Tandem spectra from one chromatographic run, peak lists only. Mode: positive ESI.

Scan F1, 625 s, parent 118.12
100.1123 = 325
118.1227 = 999

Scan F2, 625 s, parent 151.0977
107.0857 = 78
109.0646 = 32
109.0761 = 80
109.1015 = 22
110.0715 = 444
111.0793 = 699
123.0795 = 30
124.0870 = 138
134.0711 = 99
151.0976 = 999

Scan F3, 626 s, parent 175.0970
107.0609 = 51
112.9853 = 44
119.0860 = 45
134.0714 = 327
135.0790 = 99
148.0868 = 227
158.0705 = 70
175.0978 = 999

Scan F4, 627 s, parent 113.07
113.0598 = 108
113.0712 = 712
113.0837 = 174
113.0904 = 984
113.1073 = 999

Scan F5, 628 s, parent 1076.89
171.0138 = 298
213.0066 = 267
214.9849 = 238
229.0009 = 999
230.0007 = 169
247.0113 = 235
281.1054 = 216
601.4857 = 303
602.4911 = 451
770.6716 = 260

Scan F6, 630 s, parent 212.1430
119.0601 = 21
120.0807 = 274
170.1897 = 35
171.0984 = 25
181.1008 = 240
195.0909 = 20
197.1322 = 42
212.1429 = 999

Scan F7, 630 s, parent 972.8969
197.0116 = 181
198.9904 = 147
213.0061 = 355
214.9850 = 364
229.0010 = 933
232.9954 = 183
247.0117 = 285
248.9900 = 52
435.2790 = 199
937.8575 = 999

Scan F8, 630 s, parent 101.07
101.0348 = 620
101.0713 = 999
101.1077 = 265

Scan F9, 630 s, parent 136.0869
107.0744 = 11
108.0892 = 11
109.0107 = 16
109.0763 = 320
119.0604 = 72
136.0868 = 999

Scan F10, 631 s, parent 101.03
101.0349 = 747
101.0713 = 999
101.1077 = 250

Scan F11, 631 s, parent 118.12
100.1124 = 387
118.1228 = 999

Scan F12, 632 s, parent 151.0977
105.0700 = 23
107.0858 = 69
109.0762 = 65
110.0715 = 448
111.0793 = 688
123.0796 = 26
124.0869 = 134
133.1011 = 23
134.0711 = 104
151.0976 = 999

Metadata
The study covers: Homo sapiens, Felis catus
MS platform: qExactive
Method: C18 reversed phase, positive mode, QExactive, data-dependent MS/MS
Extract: 70% methanol swab extract
Study: Fermentation Festival Samples GNPS
Keywords: Fermentation
